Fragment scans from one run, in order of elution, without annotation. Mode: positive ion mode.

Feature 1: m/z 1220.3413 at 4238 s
```text
608.6716 [0.154]
609.6740 [0.634]
610.6770 [1.000]
611.6803 [0.732]
612.6840 [0.215]
```

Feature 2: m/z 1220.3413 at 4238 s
```text
608.9121 [0.184]
609.8527 [0.704]
610.7635 [1.000]
611.6779 [0.586]
612.6462 [0.144]
```

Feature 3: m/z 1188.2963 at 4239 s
```text
296.3315 [0.168]
324.3625 [0.074]
352.3939 [0.146]
562.6286 [0.070]
580.6389 [0.951]
590.6592 [0.073]
608.6709 [1.000]
```

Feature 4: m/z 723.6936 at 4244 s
```text
173.0960 [0.307]
201.1274 [1.000]
219.1380 [0.058]
723.7006 [0.891]
```

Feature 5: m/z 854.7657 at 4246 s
```text
433.4758 [0.063]
487.5867 [0.087]
570.5784 [0.108]
571.6069 [0.292]
572.6365 [0.480]
573.6285 [0.336]
574.6429 [0.249]
575.6472 [0.129]
576.6231 [0.091]
597.6207 [0.439]
598.6331 [1.000]
599.6473 [0.544]
600.6463 [0.403]
601.6343 [0.135]
625.7954 [0.067]
626.6603 [0.162]
627.6494 [0.076]
795.8732 [0.064]
796.8339 [0.159]
837.1069 [0.058]
837.9951 [0.150]
838.8665 [0.060]
```

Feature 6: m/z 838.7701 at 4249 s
```text
524.5676 [0.084]
525.5531 [0.083]
536.6072 [0.043]
537.5861 [0.188]
538.5789 [0.500]
539.5690 [0.473]
549.5848 [0.055]
550.5837 [0.157]
551.5775 [0.257]
552.5910 [0.289]
553.5832 [0.313]
563.6085 [0.249]
564.6131 [0.873]
565.5648 [1.000]
566.5438 [0.100]
567.5737 [0.104]
577.6100 [0.101]
578.6343 [0.375]
579.5952 [0.455]
592.6151 [0.159]
593.6031 [0.218]
821.8071 [0.191]
```

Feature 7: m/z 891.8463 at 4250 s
```text
551.6041 [0.130]
553.5708 [0.139]
565.7393 [0.096]
571.6182 [0.116]
577.7010 [0.130]
587.5617 [0.415]
589.5959 [0.119]
590.6231 [0.574]
591.6437 [1.000]
592.6299 [0.762]
603.8527 [0.096]
604.6570 [0.295]
605.7025 [0.474]
606.6518 [0.306]
607.5466 [0.211]
621.5750 [0.371]
635.5418 [0.504]
649.6456 [0.213]
831.8022 [0.136]
873.0371 [0.155]
873.9103 [0.361]
874.8738 [0.533]
```

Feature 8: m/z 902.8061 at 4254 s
```text
552.5830 [0.064]
553.5759 [0.043]
577.6190 [0.141]
578.6058 [0.258]
579.5894 [0.216]
600.5967 [0.065]
601.6071 [0.175]
602.6131 [0.336]
603.5922 [0.415]
604.6202 [0.143]
605.6174 [0.159]
627.6168 [0.065]
628.6522 [0.276]
629.6063 [0.317]
630.6018 [0.041]
631.6270 [0.044]
867.8306 [0.160]
885.0388 [0.196]
885.8625 [1.000]
```

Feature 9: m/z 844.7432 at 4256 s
```text
184.0733 [0.896]
844.7382 [1.000]
```

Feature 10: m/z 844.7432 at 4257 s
```text
608.7904 [1.000]
```

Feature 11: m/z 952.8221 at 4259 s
```text
311.2866 [0.064]
312.2906 [0.049]
603.6708 [0.312]
605.7542 [0.522]
606.6993 [1.000]
607.6492 [0.483]
649.6491 [0.056]
650.6603 [0.137]
651.6757 [0.115]
652.6760 [0.127]
653.6620 [0.521]
918.0039 [0.061]
934.9999 [0.221]
935.9156 [0.868]
```

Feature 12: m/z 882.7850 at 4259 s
```text
179.0355 [0.161]
184.0733 [1.000]
823.6450 [0.050]
```

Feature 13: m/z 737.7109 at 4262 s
```text
95.0864 [0.039]
110.8410 [0.032]
119.0120 [0.032]
121.1004 [0.041]
123.1169 [0.039]
135.1179 [0.058]
149.0609 [0.039]
184.0732 [0.036]
191.1068 [0.053]
191.1793 [0.047]
201.1279 [0.070]
215.1434 [0.106]
226.0093 [0.031]
287.0729 [0.033]
508.5743 [0.055]
532.4396 [0.031]
558.5350 [0.034]
590.0101 [0.032]
622.0837 [0.039]
643.2364 [0.032]
718.8214 [0.055]
737.7068 [1.000]
```

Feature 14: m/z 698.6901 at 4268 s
```text
255.1686 [0.326]
256.1893 [0.366]
257.1770 [0.119]
270.2150 [0.116]
283.2095 [0.235]
284.2383 [0.309]
285.2634 [0.106]
312.2758 [0.107]
424.4426 [0.141]
425.4536 [0.125]
451.5171 [0.175]
452.4885 [0.465]
453.4965 [0.509]
466.5003 [0.228]
467.5222 [0.219]
479.5381 [0.211]
480.5170 [0.777]
481.5280 [1.000]
495.5478 [0.172]
509.6531 [0.160]
680.7186 [0.129]
681.6272 [0.149]
```

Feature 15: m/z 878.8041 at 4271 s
```text
577.6656 [0.337]
578.6395 [1.000]
579.5937 [0.940]
603.6383 [0.119]
604.6339 [0.420]
605.6145 [0.486]
861.8311 [0.226]
```

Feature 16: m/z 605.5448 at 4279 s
```text
95.0854 [0.134]
96.0887 [0.021]
97.1011 [0.083]
107.0856 [0.019]
109.1011 [0.104]
110.1045 [0.017]
111.1168 [0.048]
121.1013 [0.074]
122.1046 [0.019]
123.1169 [0.054]
135.1170 [0.077]
136.1205 [0.019]
137.1324 [0.024]
149.1327 [0.045]
163.1484 [0.019]
165.1640 [0.018]
247.2424 [0.045]
248.2457 [0.022]
265.2529 [0.119]
266.2563 [0.061]
267.2701 [0.023]
605.5469 [1.000]
```

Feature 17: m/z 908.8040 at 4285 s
```text
563.7019 [0.424]
564.6771 [0.660]
604.6475 [0.075]
609.6929 [0.049]
610.6769 [0.089]
623.6625 [0.064]
624.6631 [0.171]
625.6664 [0.469]
626.6495 [1.000]
627.6456 [0.298]
628.7494 [0.124]
651.6819 [0.127]
652.6837 [0.301]
892.1362 [0.065]
892.9460 [0.428]
```

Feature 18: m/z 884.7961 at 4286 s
```text
184.0733 [1.000]
578.5269 [0.059]
579.5261 [0.079]
580.5342 [0.046]
599.4963 [0.067]
600.5023 [0.102]
601.5062 [0.139]
602.5084 [0.071]
604.5349 [0.048]
605.5438 [0.050]
626.5220 [0.061]
627.5275 [0.080]
628.5281 [0.055]
```

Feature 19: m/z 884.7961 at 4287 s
```text
184.0224 [0.094]
471.4645 [0.097]
499.5311 [0.085]
537.6583 [0.160]
538.6490 [0.408]
539.6282 [0.308]
578.6677 [0.090]
579.6394 [0.121]
598.6455 [0.201]
599.6263 [0.492]
600.6403 [0.756]
601.6396 [0.910]
602.6591 [0.271]
603.6540 [0.120]
625.6078 [0.202]
626.6901 [0.657]
627.6623 [1.000]
628.6420 [0.218]
629.6816 [0.093]
866.1259 [0.133]
867.0272 [0.260]
867.9102 [0.477]
```

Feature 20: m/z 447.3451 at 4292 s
```text
85.0707 [0.276]
99.0478 [0.231]
141.0389 [0.878]
148.9789 [0.143]
289.1218 [1.000]
307.2130 [0.420]
429.4098 [0.071]
```

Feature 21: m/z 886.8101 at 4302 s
```text
537.5924 [0.106]
538.5903 [0.326]
539.5819 [0.238]
565.6886 [0.042]
601.5734 [0.058]
602.5994 [0.060]
603.5671 [0.055]
612.6729 [0.136]
613.5881 [0.158]
627.6918 [0.061]
629.6187 [0.056]
868.1077 [0.107]
868.9471 [0.267]
869.8477 [1.000]
```

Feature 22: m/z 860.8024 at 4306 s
```text
184.0733 [1.000]
185.0771 [0.197]
186.0780 [0.068]
267.2681 [0.228]
323.3308 [0.130]
```

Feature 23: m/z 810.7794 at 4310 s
```text
509.5984 [0.086]
510.5626 [0.087]
511.5812 [0.072]
523.5292 [0.206]
535.5855 [0.079]
536.5925 [0.242]
537.5227 [1.000]
538.5596 [0.141]
539.6302 [0.164]
550.6936 [0.044]
551.5689 [0.567]
564.5946 [0.128]
565.6004 [0.350]
751.6058 [0.157]
752.8217 [0.156]
753.7288 [0.188]
754.7872 [0.157]
774.6561 [0.047]
791.9449 [0.109]
792.9098 [0.309]
793.7492 [0.235]
```

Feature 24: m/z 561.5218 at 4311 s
```text
120.9983 [0.113]
123.0361 [0.118]
135.0435 [0.161]
137.0604 [0.098]
149.1351 [0.130]
151.1204 [0.088]
163.1028 [0.137]
165.1543 [0.093]
177.1459 [0.105]
191.1331 [0.113]
219.1819 [0.102]
263.2340 [0.125]
281.2458 [0.093]
289.3047 [0.297]
305.3353 [0.129]
307.3115 [0.630]
319.3762 [0.106]
501.5375 [0.102]
503.3915 [0.173]
542.6131 [0.119]
543.6594 [1.000]
544.5229 [0.116]
```

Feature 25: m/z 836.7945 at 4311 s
```text
103.9900 [0.090]
123.1175 [0.135]
142.8869 [0.109]
156.1065 [0.094]
184.0733 [0.785]
239.2388 [0.135]
255.8713 [0.088]
299.1425 [0.103]
440.7510 [0.101]
506.3956 [0.099]
535.4809 [0.121]
537.4876 [0.550]
543.0205 [0.102]
549.4902 [0.245]
551.5022 [0.372]
555.7644 [0.130]
563.5030 [1.000]
565.5189 [0.384]
577.5211 [0.519]
709.1528 [0.095]
730.3000 [0.105]
```

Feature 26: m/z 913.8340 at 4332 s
```text
563.6140 [0.195]
564.6615 [0.306]
565.6628 [0.052]
566.6994 [0.137]
567.6864 [0.073]
568.7109 [0.056]
613.7228 [0.066]
614.7066 [0.151]
627.6586 [0.068]
628.6940 [0.074]
629.6962 [0.163]
631.8010 [0.049]
640.7906 [0.066]
654.7332 [0.085]
656.6882 [0.053]
657.7917 [0.051]
895.1742 [0.073]
896.2005 [0.351]
896.9755 [1.000]
```

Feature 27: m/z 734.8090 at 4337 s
```text
184.1612 [0.070]
370.4241 [0.177]
716.1760 [0.070]
717.0474 [0.302]
717.9002 [1.000]
```

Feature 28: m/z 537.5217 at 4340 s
```text
99.0764 [0.150]
113.0936 [0.120]
123.0770 [0.072]
127.1114 [0.175]
137.0514 [0.097]
141.0672 [0.279]
155.0783 [0.275]
169.1165 [0.234]
183.1285 [0.115]
225.1948 [0.392]
239.2097 [0.219]
257.2724 [0.060]
263.2802 [0.364]
281.2579 [1.000]
282.2586 [0.341]
297.3018 [0.544]
299.3021 [0.067]
309.3389 [0.107]
477.3389 [0.072]
504.1741 [0.055]
519.5652 [0.214]
520.3379 [0.189]
```

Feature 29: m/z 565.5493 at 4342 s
```text
121.0113 [0.153]
123.0287 [0.162]
135.0370 [0.258]
137.0249 [0.166]
149.0230 [0.217]
155.0719 [0.191]
163.1208 [0.156]
169.1041 [0.151]
225.2161 [0.177]
263.2715 [0.186]
281.1855 [0.479]
282.2362 [0.407]
289.2888 [0.418]
290.2723 [0.544]
291.2757 [0.144]
297.2869 [0.217]
307.3120 [0.787]
308.3193 [1.000]
309.2864 [0.318]
324.3782 [0.174]
546.5957 [0.142]
547.5452 [0.184]
```

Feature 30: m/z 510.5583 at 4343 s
```text
356.3887 [0.466]
357.3922 [1.000]
452.9749 [0.150]
```

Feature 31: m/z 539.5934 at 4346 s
```text
282.2465 [0.051]
300.2959 [0.873]
301.3039 [1.000]
338.3593 [0.092]
339.4097 [0.045]
539.6014 [0.044]
```

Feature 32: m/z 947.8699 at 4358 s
```text
311.2263 [0.206]
451.4854 [0.191]
465.4795 [0.601]
479.4837 [0.178]
537.5176 [0.324]
551.5463 [0.231]
591.6488 [0.369]
592.6514 [0.510]
619.6739 [1.000]
620.7264 [0.501]
631.6417 [0.171]
632.7248 [0.209]
647.8275 [0.463]
648.6901 [0.715]
659.7822 [0.315]
660.7257 [0.589]
688.8110 [0.155]
691.7295 [0.229]
891.9103 [0.224]
929.0588 [0.253]
929.9784 [0.838]
931.0130 [0.521]
```

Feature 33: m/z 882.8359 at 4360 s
```text
551.6375 [0.045]
552.6537 [0.143]
553.6599 [0.136]
579.6852 [0.269]
580.6855 [0.943]
581.6708 [1.000]
599.6633 [0.061]
607.7037 [0.105]
608.6967 [0.420]
609.7082 [0.531]
637.7327 [0.061]
864.9810 [0.043]
```

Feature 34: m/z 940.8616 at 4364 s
```text
499.4743 [0.096]
527.5551 [0.083]
563.6375 [0.056]
591.7056 [0.416]
593.7744 [0.128]
594.7313 [0.411]
595.7391 [0.314]
627.6720 [0.067]
639.7014 [0.059]
641.7036 [0.161]
653.6909 [0.089]
654.7311 [0.114]
655.7271 [0.214]
656.7259 [0.069]
657.7213 [0.108]
667.7797 [0.067]
683.7230 [0.100]
855.9486 [0.075]
883.0139 [0.062]
922.1396 [0.086]
923.2332 [0.199]
924.0280 [1.000]
```

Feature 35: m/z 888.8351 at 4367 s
```text
95.9778 [0.253]
109.1025 [0.295]
115.0398 [0.345]
124.0154 [0.301]
149.1545 [0.274]
153.8714 [0.324]
184.0738 [0.852]
193.8008 [0.313]
427.0747 [0.372]
427.9267 [0.352]
499.7978 [0.321]
551.7703 [0.289]
589.5170 [0.456]
711.2816 [0.341]
870.9343 [1.000]
```

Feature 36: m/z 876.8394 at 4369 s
```text
575.5721 [0.056]
577.5616 [1.000]
603.5752 [0.489]
605.6157 [0.052]
859.8892 [0.138]
```

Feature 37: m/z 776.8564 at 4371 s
```text
370.3834 [0.157]
392.3123 [0.057]
758.8307 [0.223]
759.8480 [1.000]
```

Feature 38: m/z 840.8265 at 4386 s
```text
539.6473 [0.105]
552.5953 [0.055]
566.7700 [0.171]
567.7130 [0.203]
585.5836 [0.118]
586.6537 [0.087]
587.8599 [0.096]
588.6782 [0.280]
616.9171 [0.086]
763.5444 [0.114]
780.7695 [0.160]
781.6738 [0.077]
782.7798 [0.150]
783.5421 [0.070]
784.8770 [0.072]
793.7181 [0.092]
798.9000 [0.060]
811.0582 [0.071]
813.0966 [0.069]
822.8328 [1.000]
823.7825 [0.365]
832.3665 [0.068]
```

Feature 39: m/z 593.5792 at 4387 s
```text
113.0547 [0.146]
141.1197 [0.180]
169.2084 [0.235]
183.1438 [0.175]
197.1848 [0.201]
253.3080 [0.223]
281.3076 [0.191]
291.3146 [0.211]
292.3046 [0.156]
297.3484 [0.311]
308.3315 [0.225]
309.3519 [1.000]
310.3853 [0.317]
319.3838 [0.157]
324.3255 [0.187]
325.3385 [0.226]
327.3987 [0.179]
337.4108 [0.242]
533.3960 [0.191]
535.4294 [0.154]
575.6592 [0.860]
576.6528 [0.192]
```

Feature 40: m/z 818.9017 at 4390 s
```text
506.5669 [0.025]
507.5695 [0.009]
534.5980 [0.024]
535.6017 [0.009]
562.6294 [0.068]
563.6332 [0.027]
566.6232 [0.005]
590.6609 [0.023]
591.6642 [0.009]
800.8980 [0.038]
801.9022 [0.022]
802.9018 [0.005]
818.9070 [1.000]
```

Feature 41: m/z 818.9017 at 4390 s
```text
506.8026 [0.142]
534.8550 [0.158]
562.8875 [0.473]
590.9265 [0.170]
801.1270 [1.000]
802.1554 [0.069]
```

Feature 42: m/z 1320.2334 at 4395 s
```text
653.9160 [0.062]
680.6780 [0.062]
681.5839 [0.055]
708.6502 [0.295]
709.7290 [0.374]
737.7543 [0.202]
1047.1207 [0.060]
1062.2650 [0.076]
1104.0795 [0.075]
1134.4432 [0.082]
1216.4037 [0.069]
1258.3066 [0.161]
1260.3116 [0.411]
1262.1403 [0.162]
1274.3146 [0.089]
1275.5367 [0.055]
1284.1713 [0.108]
1286.0671 [0.059]
1301.5436 [0.307]
1302.4408 [1.000]
1303.4420 [0.173]
1311.5818 [0.082]
```

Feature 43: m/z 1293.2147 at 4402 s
```text
680.6685 [0.100]
708.7673 [0.183]
709.7662 [0.107]
1039.8248 [0.147]
1041.9044 [0.253]
1081.9955 [0.074]
1162.2787 [0.065]
1179.8082 [0.063]
1205.4851 [0.081]
1231.4441 [0.098]
1233.3767 [0.490]
1234.7633 [0.090]
1235.6936 [0.070]
1237.9795 [0.064]
1239.3970 [0.092]
1248.8660 [0.071]
1257.4049 [0.278]
1258.3087 [0.099]
1262.3495 [0.064]
1274.6442 [0.080]
1275.3228 [1.000]
1276.0653 [0.189]
```

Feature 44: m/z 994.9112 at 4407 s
```text
90.0231 [0.506]
147.9757 [0.449]
167.0763 [0.448]
245.2800 [0.508]
323.8134 [0.501]
400.9963 [1.000]
415.7036 [0.505]
456.8045 [0.575]
457.8018 [0.529]
458.0452 [0.565]
624.9766 [0.723]
633.7332 [0.582]
644.9875 [0.628]
734.8693 [0.544]
922.2440 [0.545]
976.9882 [0.950]
```

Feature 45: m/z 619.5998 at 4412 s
```text
135.0127 [0.085]
137.0397 [0.079]
149.0703 [0.079]
151.0733 [0.084]
163.0772 [0.068]
177.1095 [0.072]
179.1188 [0.067]
205.1672 [0.070]
219.2219 [0.084]
233.2361 [0.066]
247.2286 [0.142]
265.2731 [0.073]
289.2823 [0.068]
297.2703 [0.083]
319.3194 [0.067]
323.3586 [0.064]
335.3605 [0.073]
337.4030 [0.066]
363.3916 [1.000]
373.4164 [0.213]
391.4207 [0.330]
601.5792 [0.194]
```

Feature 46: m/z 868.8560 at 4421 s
```text
538.6168 [0.083]
559.7122 [0.142]
560.5961 [0.425]
565.7383 [0.092]
587.6777 [0.157]
588.7366 [0.075]
594.9620 [0.145]
595.7363 [0.151]
599.4893 [0.068]
612.5598 [0.073]
613.5530 [0.066]
615.6468 [0.270]
616.6697 [1.000]
783.5295 [0.140]
808.1040 [0.124]
808.9212 [0.185]
810.0113 [0.072]
810.8312 [0.124]
840.9699 [0.195]
850.2607 [0.184]
850.9554 [0.878]
851.8616 [0.321]
```

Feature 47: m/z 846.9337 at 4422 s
```text
534.5979 [0.049]
535.6016 [0.019]
562.6288 [0.007]
576.6453 [0.006]
590.6606 [0.090]
591.6641 [0.038]
594.6548 [0.007]
828.9293 [0.043]
829.9314 [0.027]
830.9352 [0.007]
846.9368 [1.000]
```

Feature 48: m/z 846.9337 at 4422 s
```text
534.8185 [0.262]
590.8868 [0.530]
829.1200 [1.000]
830.1118 [0.156]
```

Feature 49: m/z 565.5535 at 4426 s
```text
169.1372 [0.068]
183.0552 [0.073]
253.3176 [0.078]
281.3164 [0.452]
282.2613 [0.127]
284.2658 [0.088]
297.3690 [0.121]
299.3514 [0.190]
309.3480 [0.529]
356.4424 [0.120]
357.4078 [0.125]
371.2993 [0.071]
503.6102 [0.074]
505.4729 [0.234]
507.5132 [0.138]
509.3527 [0.069]
519.6583 [0.069]
529.6548 [0.159]
530.6921 [0.083]
546.5627 [0.089]
547.5715 [1.000]
548.6271 [0.531]
```

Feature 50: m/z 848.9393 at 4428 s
```text
534.7892 [0.083]
535.8111 [0.162]
590.9249 [0.138]
591.8752 [0.349]
830.1207 [1.000]
```

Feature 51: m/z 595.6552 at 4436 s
```text
357.4226 [1.000]
```

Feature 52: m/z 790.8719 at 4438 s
```text
184.0197 [0.069]
534.6920 [0.117]
535.6589 [0.052]
547.6561 [0.064]
552.5865 [0.120]
553.7715 [0.072]
554.8497 [0.098]
590.7986 [0.042]
591.6339 [0.043]
592.6589 [0.091]
605.7311 [0.288]
649.6719 [0.042]
663.6344 [0.487]
730.7060 [0.099]
731.6553 [0.138]
732.6986 [0.081]
744.9517 [0.079]
754.7361 [0.057]
755.7656 [0.084]
772.7491 [0.607]
773.8085 [1.000]
```

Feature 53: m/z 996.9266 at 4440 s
```text
555.5475 [0.072]
611.6943 [0.066]
647.7318 [0.073]
649.8042 [0.339]
650.8528 [0.047]
675.7707 [0.062]
695.8618 [0.049]
723.7630 [0.133]
737.8184 [0.062]
745.6958 [0.093]
909.0079 [0.126]
911.8929 [0.117]
923.0816 [0.183]
934.8031 [0.067]
937.0743 [0.176]
939.0483 [0.191]
951.1426 [0.049]
955.2763 [0.062]
961.0302 [0.100]
978.1021 [0.054]
979.1177 [1.000]
980.0397 [0.842]
```

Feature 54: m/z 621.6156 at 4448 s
```text
127.0644 [0.220]
141.0726 [0.267]
155.1078 [0.396]
169.1923 [0.354]
183.2010 [0.387]
197.1578 [0.336]
211.1902 [0.410]
225.1945 [0.395]
239.1898 [0.425]
253.2829 [0.242]
282.3386 [0.306]
297.2875 [0.519]
337.4058 [0.228]
364.4150 [0.239]
365.4436 [0.541]
427.1154 [0.364]
509.2556 [0.293]
561.5367 [0.327]
565.3191 [0.607]
602.7805 [0.347]
603.6695 [1.000]
604.6171 [0.437]
```

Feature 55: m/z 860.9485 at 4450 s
```text
183.9878 [0.049]
370.3924 [0.135]
548.8115 [0.050]
594.7518 [0.041]
842.5214 [0.166]
843.2557 [0.455]
843.9911 [1.000]
```

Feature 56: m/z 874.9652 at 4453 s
```text
562.6290 [0.060]
563.6329 [0.023]
566.6245 [0.005]
590.6606 [0.038]
591.6638 [0.016]
618.6920 [0.040]
619.6952 [0.018]
646.7234 [0.009]
856.9594 [0.047]
857.9630 [0.029]
858.9681 [0.007]
874.9691 [1.000]
```

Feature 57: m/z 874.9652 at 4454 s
```text
562.8470 [0.298]
590.8532 [0.210]
618.9036 [0.230]
646.9459 [0.056]
857.1651 [1.000]
858.1505 [0.274]
```

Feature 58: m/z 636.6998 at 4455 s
```text
272.3264 [0.060]
300.3038 [0.228]
310.3491 [0.179]
324.3679 [0.191]
338.3989 [0.046]
340.4155 [0.076]
352.4300 [0.259]
464.5475 [0.043]
548.7101 [0.056]
618.7707 [1.000]
619.7360 [0.314]
```

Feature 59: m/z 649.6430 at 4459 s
```text
155.1639 [0.091]
211.2025 [0.083]
253.3177 [0.072]
309.1645 [0.080]
323.2546 [0.066]
353.4368 [0.081]
392.3506 [0.078]
393.4699 [0.166]
537.4180 [0.083]
561.5730 [0.110]
573.5477 [0.073]
575.3895 [0.090]
587.6204 [0.114]
589.3826 [0.376]
591.4874 [0.152]
593.3989 [0.553]
603.5712 [0.080]
613.5828 [0.116]
614.6228 [0.082]
631.6166 [1.000]
632.6504 [0.653]
633.4377 [0.078]
```

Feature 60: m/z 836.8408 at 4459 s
```text
109.1024 [0.115]
184.0730 [1.000]
265.2801 [0.105]
294.3086 [0.093]
354.4066 [0.109]
538.3328 [0.118]
549.4815 [0.146]
563.5002 [0.313]
577.5157 [0.200]
606.2371 [0.101]
728.3468 [0.105]
780.3585 [0.103]
811.2219 [0.113]
```

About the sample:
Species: Homo sapiens
Mass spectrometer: LTQ Orbitrap Velos
Study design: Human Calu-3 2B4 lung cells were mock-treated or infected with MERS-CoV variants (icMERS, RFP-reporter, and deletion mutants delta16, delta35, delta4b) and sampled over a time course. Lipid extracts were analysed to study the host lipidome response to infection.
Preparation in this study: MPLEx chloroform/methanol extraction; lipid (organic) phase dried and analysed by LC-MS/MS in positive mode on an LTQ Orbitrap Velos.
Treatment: MERS-CoV expressing RFP infection
Method: lipidomics, positive mode
Time: 18 hours
Material: Calu-3 2B4 cells
Project: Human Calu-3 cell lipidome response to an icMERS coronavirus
